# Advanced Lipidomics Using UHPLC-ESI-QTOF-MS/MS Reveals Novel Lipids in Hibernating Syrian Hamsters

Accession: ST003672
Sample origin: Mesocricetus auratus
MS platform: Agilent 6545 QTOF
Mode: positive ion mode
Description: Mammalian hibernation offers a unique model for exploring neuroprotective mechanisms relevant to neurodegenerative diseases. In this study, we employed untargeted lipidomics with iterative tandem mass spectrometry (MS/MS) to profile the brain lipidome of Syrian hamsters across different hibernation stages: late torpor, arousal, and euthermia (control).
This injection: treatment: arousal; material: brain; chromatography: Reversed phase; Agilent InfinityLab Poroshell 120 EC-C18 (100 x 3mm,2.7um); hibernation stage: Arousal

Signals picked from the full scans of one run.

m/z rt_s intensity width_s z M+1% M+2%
457.288 1019 6.0e2 68 - - -
170.998 1019 5.2e2 22 - - -
476.306 1020 2.4e3 421 - - -
215.983 1020 7.0e2 57 - - -
142.140 1021 1.3e3 9 - - -
128.125 1021 1.2e3 33 - - -
378.334 1021 5.3e2 5 - - -
564.359 1022 1.3e3 420 - - -
452.993 1022 1.0e3 331 - - -
251.184 1022 6.2e2 26 - - -
154.141 1023 9.6e2 99 - - -
413.266 1023 6.8e2 67 - - -
409.002 1023 6.5e2 87 - - -
521.336 1023 6.0e2 9 - - -
689.522 1023 5.5e2 7 - - -
284.180 1023 5.5e2 6 - - -
737.541 1023 5.5e2 53 - - -
976.909 1024 7.8e2 23 - - -
733.551 1024 5.3e2 8 - - -
226.989 1025 1.2e3 73 - - -
119.089 1025 6.0e2 21 - - -
508.456 1025 4.9e2 11 - - -
123.092 1026 5.9e2 62 - - -
343.130 1026 5.5e2 13 - - -
774.979 1026 5.0e2 20 - - -
361.224 1027 5.8e2 30 - - -
696.437 1027 5.5e2 44 - - -
120.985 1028 6.5e2 56 - - -
137.108 1028 5.4e2 10 - - -
453.165 1028 5.3e2 124 - - -
152.107 1029 1.1e3 119 - - -
389.397 1029 9.6e2 242 - - -
496.983 1029 7.6e2 77 - - -
374.327 1029 6.4e2 128 - - -
528.410 1029 6.4e2 31 - - -
400.377 1029 5.8e2 17 - - -
295.048 1029 5.4e2 6 - - -
144.102 1029 5.4e2 34 - - -
270.315 1030 5.5e2 110 - - -
392.355 1030 5.3e2 34 - - -
320.294 1030 5.0e2 34 - - -
181.170 1031 6.1e2 127 - - -
157.140 1032 1.4e3 386 - - -
212.201 1032 8.2e2 64 - - -
415.273 1032 6.4e2 30 - - -
371.228 1032 5.8e2 10 - - -
358.207 1033 4.9e2 12 - - -
503.007 1034 8.6e2 327 - - -
423.979 1034 5.4e2 27 - - -
403.234 1035 8.2e2 259 - - -
267.053 1035 6.2e2 24 - - -
797.016 1036 6.7e2 76 - - -
393.297 1036 6.3e2 49 - - -
558.436 1036 6.3e2 69 - - -
341.397 1036 5.9e2 20 - - -
270.998 1036 5.1e2 4 - - -
963.906 1037 1.9e3 26 1 76 -
484.412 1037 5.1e2 17 - - -
323.043 1038 7.9e2 77 - - -
379.280 1038 7.2e2 45 - - -
351.194 1038 5.9e2 54 - - -
702.976 1038 5.4e2 12 - - -
689.523 1038 4.9e2 43 - - -
922.876 1039 8.5e2 29 1 80 -
430.293 1039 6.2e2 36 - - -
790.586 1040 6.0e2 166 - - -
300.289 1040 5.5e2 39 - - -
943.812 1040 4.8e2 8 - - -
298.346 1041 7.9e2 65 - - -
965.913 1041 6.7e2 25 - - -
253.002 1042 6.1e2 11 - - -
585.445 1042 5.6e2 59 - - -
494.566 1042 4.8e2 10 - - -
436.269 1043 6.5e2 11 - - -
879.812 1043 5.8e2 9 - - -
270.994 1043 5.3e2 11 - - -
158.154 1044 9.9e2 53 - - -
629.503 1044 6.6e2 137 - - -
414.981 1044 5.2e2 20 - - -
226.995 1045 8.7e2 7 - - -
128.126 1046 1.1e3 7 - - -
381.340 1046 5.9e2 78 - - -
187.031 1046 5.4e2 19 - - -
466.369 1047 7.8e2 33 - - -
989.922 1047 6.8e2 35 1 70 -
776.572 1047 5.6e2 37 - - -
506.959 1047 5.5e2 32 - - -
338.255 1048 7.0e2 38 - - -
101.060 1049 5.8e2 60 - - -
702.975 1049 5.3e2 30 - - -
168.148 1049 5.1e2 13 - - -
866.982 1050 6.5e2 78 - - -
549.972 1050 5.5e2 57 - - -
454.374 1051 5.3e2 35 - - -
216.959 1052 1.2e3 250 - - -
923.881 1052 5.4e2 11 - - -
445.381 1053 1.3e3 354 - - -
268.299 1053 7.7e2 275 - - -
345.232 1053 7.5e2 277 - - -
122.096 1053 6.2e2 41 - - -
440.358 1053 5.8e2 71 - - -
402.234 1053 5.0e2 11 - - -
283.011 1054 7.5e2 26 - - -
256.299 1054 5.8e2 16 - - -
528.438 1054 5.8e2 7 - - -
240.231 1054 5.3e2 11 - - -
228.196 1055 6.8e2 42 - - -
469.315 1055 5.6e2 10 - - -
550.989 1055 5.4e2 10 - - -
604.980 1055 5.0e2 8 - - -
214.012 1055 4.9e2 15 - - -
624.619 1056 5.0e2 10 - - -
541.450 1057 1.2e3 359 - - -
244.955 1057 1.1e3 325 - - -
477.368 1057 8.2e2 253 - - -
227.218 1057 5.9e2 26 - - -
715.011 1057 5.7e2 103 - - -
334.222 1057 5.7e2 26 - - -
166.122 1057 5.3e2 18 - - -
306.306 1057 4.8e2 12 - - -
110.084 1058 1.0e3 25 - - -
428.376 1058 9.9e2 343 - - -
108.081 1058 6.5e2 51 - - -
167.964 1058 6.2e2 30 - - -
378.331 1058 4.8e2 26 - - -
128.125 1059 1.1e3 6 - - -
697.652 1059 6.2e2 5 - - -
538.948 1060 5.4e2 70 - - -
850.987 1060 4.9e2 44 - - -
116.107 1061 7.0e2 15 - - -
297.986 1061 5.8e2 153 - - -
267.053 1061 5.1e2 24 - - -
327.202 1062 1.6e3 25 - - -
774.981 1062 5.6e2 32 - - -
251.185 1062 5.5e2 17 - - -
824.763 1062 5.2e2 15 - - -
673.528 1062 4.9e2 7 - - -
382.990 1062 4.8e2 24 - - -
480.989 1063 1.3e3 348 - - -
151.120 1063 5.9e2 56 - - -
498.400 1063 5.7e2 40 - - -
281.295 1063 4.9e2 18 - - -
747.566 1064 5.5e2 7 - - -
553.371 1064 5.2e2 20 - - -
608.385 1065 1.0e3 348 - - -
354.996 1065 8.6e2 318 - - -
168.149 1065 6.8e2 17 - - -
270.967 1065 6.3e2 143 - - -
484.385 1065 6.1e2 14 - - -
157.974 1065 5.1e2 49 - - -
285.030 1066 1.2e3 217 - - -
296.295 1066 7.6e2 229 - - -
329.019 1066 6.5e2 145 - - -
124.086 1066 5.3e2 11 - - -
170.998 1066 5.2e2 11 - - -
339.038 1066 5.0e2 18 - - -
283.175 1067 2.9e3 428 - - -
415.273 1067 6.7e2 32 - - -
361.223 1067 6.0e2 13 - - -
632.996 1067 5.7e2 5 - - -
542.427 1067 5.6e2 23 - - -
122.096 1067 5.2e2 8 - - -
898.970 1067 5.1e2 35 - - -
402.233 1067 5.0e2 29 - - -
637.624 1067 4.9e2 22 - - -
366.996 1068 8.6e2 323 - - -
623.012 1068 8.4e2 294 - - -
137.107 1068 5.1e2 26 - - -
466.369 1069 6.5e2 15 - - -
240.152 1069 6.3e2 30 - - -
246.952 1069 6.0e2 25 - - -
122.055 1069 5.5e2 8 - - -
392.354 1069 5.0e2 12 - - -
443.012 1070 6.9e2 46 - - -
416.373 1070 6.2e2 54 - - -
823.748 1070 5.0e2 16 - - -
337.179 1071 7.2e2 58 - - -
439.145 1071 5.2e2 12 - - -
444.307 1071 4.9e2 14 - - -
227.000 1072 1.2e3 11 - - -
787.018 1072 5.4e2 66 - - -
911.010 1072 5.2e2 15 - - -
227.217 1072 4.9e2 9 - - -
152.144 1073 2.0e3 383 - - -
977.921 1073 1.5e3 12 1 64 -
463.317 1073 1.1e3 349 - - -
581.561 1073 7.2e2 268 - - -
371.228 1073 6.5e2 46 - - -
936.894 1073 6.2e2 28 1 67 -
136.112 1073 5.9e2 23 - - -
586.461 1073 5.9e2 76 - - -
453.166 1073 5.8e2 28 - - -
703.539 1073 5.7e2 33 - - -
258.279 1073 5.1e2 12 - - -
435.379 1074 1.6e3 404 - - -
393.007 1074 9.5e2 173 - - -
185.168 1074 9.4e2 155 - - -
414.982 1074 5.3e2 17 - - -
166.122 1074 5.2e2 14 - - -
528.410 1074 4.9e2 7 - - -
759.654 1074 4.8e2 15 - - -
465.388 1075 7.5e2 39 - - -
465.332 1075 7.5e2 52 - - -
142.158 1075 5.9e2 59 - - -
273.184 1075 5.7e2 43 - - -
256.299 1075 5.4e2 10 - - -
533.976 1075 5.2e2 18 - - -
550.988 1075 4.9e2 11 - - -
351.194 1075 4.9e2 11 - - -
383.028 1075 4.9e2 23 - - -
295.011 1076 2.5e3 345 - - -
184.980 1076 1.0e3 7 - - -
186.995 1077 2.9e3 362 - - -
405.010 1077 1.8e3 315 - - -
768.986 1077 1.3e3 251 - - -
588.985 1077 1.2e3 10 - - -
686.982 1077 1.1e3 66 - - -
313.024 1077 9.7e2 139 - - -
575.028 1077 8.5e2 319 - - -
365.105 1077 7.7e2 158 - - -
617.006 1077 5.8e2 113 - - -
300.289 1077 5.3e2 7 - - -
726.997 1077 5.3e2 52 - - -
559.033 1077 5.2e2 7 - - -
484.411 1077 5.1e2 12 - - -
448.999 1078 2.7e3 308 - - -
531.002 1078 2.7e3 16 - - -
269.035 1078 2.7e3 345 - - -
433.005 1078 2.1e3 9 - - -
323.007 1078 2.1e3 323 - - -
515.007 1078 1.7e3 5 - - -
572.991 1078 1.6e3 18 - - -
351.001 1078 1.6e3 27 - - -
670.988 1078 1.5e3 14 - - -
654.993 1078 1.5e3 14 - - -
752.991 1078 1.3e3 20 - - -
736.997 1078 1.0e3 5 - - -
629.000 1078 9.3e2 320 - - -
477.030 1078 6.9e2 159 - - -
521.336 1078 5.3e2 52 - - -
696.437 1078 4.9e2 17 - - -
179.036 1078 4.9e2 6 - - -
228.983 1079 2.6e3 32 - - -
556.996 1079 1.8e3 5 - - -
392.990 1079 1.5e3 14 - - -
639.000 1079 1.2e3 6 - - -
200.988 1079 7.4e2 8 - - -
474.993 1079 7.2e2 9 - - -
490.987 1079 7.0e2 8 - - -
270.971 1079 6.9e2 4 - - -
179.119 1079 5.8e2 11 - - -
188.968 1080 2.1e3 7 - - -
104.107 1080 1.6e3 7 - - -
242.977 1080 1.3e3 5 - - -
352.975 1080 1.2e3 4 - - -
214.982 1080 7.5e2 66 - - -
160.973 1080 6.0e2 4 - - -
450.972 1080 5.9e2 4 - - -
103.956 1081 1.9e3 8 - - -
330.901 1081 1.0e3 7 - - -
760.583 1081 9.9e2 8 - - -
395.411 1081 8.2e2 4 - - -
105.954 1081 7.8e2 9 - - -
142.939 1081 6.9e2 5 - - -
844.606 1082 2.1e3 6 1 44 -
248.897 1082 1.6e3 7 - - -
206.909 1082 1.6e3 6 - - -
306.852 1082 1.4e3 4 - - -
818.590 1082 1.1e3 6 1 81 -
246.925 1082 1.0e3 5 - - -
164.958 1082 9.3e2 5 - - -
166.958 1082 7.8e2 4 - - -
290.886 1082 6.4e2 18 - - -
300.931 1082 6.1e2 4 - - -
158.166 1082 5.6e2 11 - - -
358.206 1082 5.0e2 15 - - -
108.904 1083 4.2e3 7 - - -
106.905 1083 3.8e3 8 - - -
215.223 1083 1.9e3 5 - - -
203.222 1083 1.3e3 7 - - -
227.223 1083 1.2e3 13 - - -
147.931 1083 1.0e3 7 - - -
149.931 1083 8.3e2 8 - - -
129.139 1083 7.1e2 8 - - -
217.202 1083 6.3e2 5 - - -
160.181 1083 4.8e2 6 - - -
146.165 1085 1.1e3 6 - - -
123.055 1085 7.2e2 26 - - -
222.955 1086 4.9e2 9 - - -
184.073 1087 1.8e3 40 - - -
157.108 1087 1.2e3 9 - - -
141.113 1090 5.3e2 18 - - -
132.077 1093 6.0e2 15 - - -
192.124 1095 4.9e2 7 - - -
251.186 1096 5.7e2 27 - - -
115.093 1097 5.1e2 30 - - -
157.975 1098 5.3e2 17 - - -
155.974 1099 1.4e3 6 - - -
311.185 1102 4.9e2 22 - - -
512.404 1103 5.0e2 33 - - -
207.972 1106 5.0e2 40 - - -
350.918 1108 5.4e2 36 - - -
216.123 1113 5.3e2 19 - - -
141.113 1115 4.9e2 18 - - -
760.583 1118 6.1e2 7 - - -
251.184 1121 5.8e2 13 - - -
225.197 1122 5.1e2 14 - - -
107.050 1128 5.0e2 11 - - -
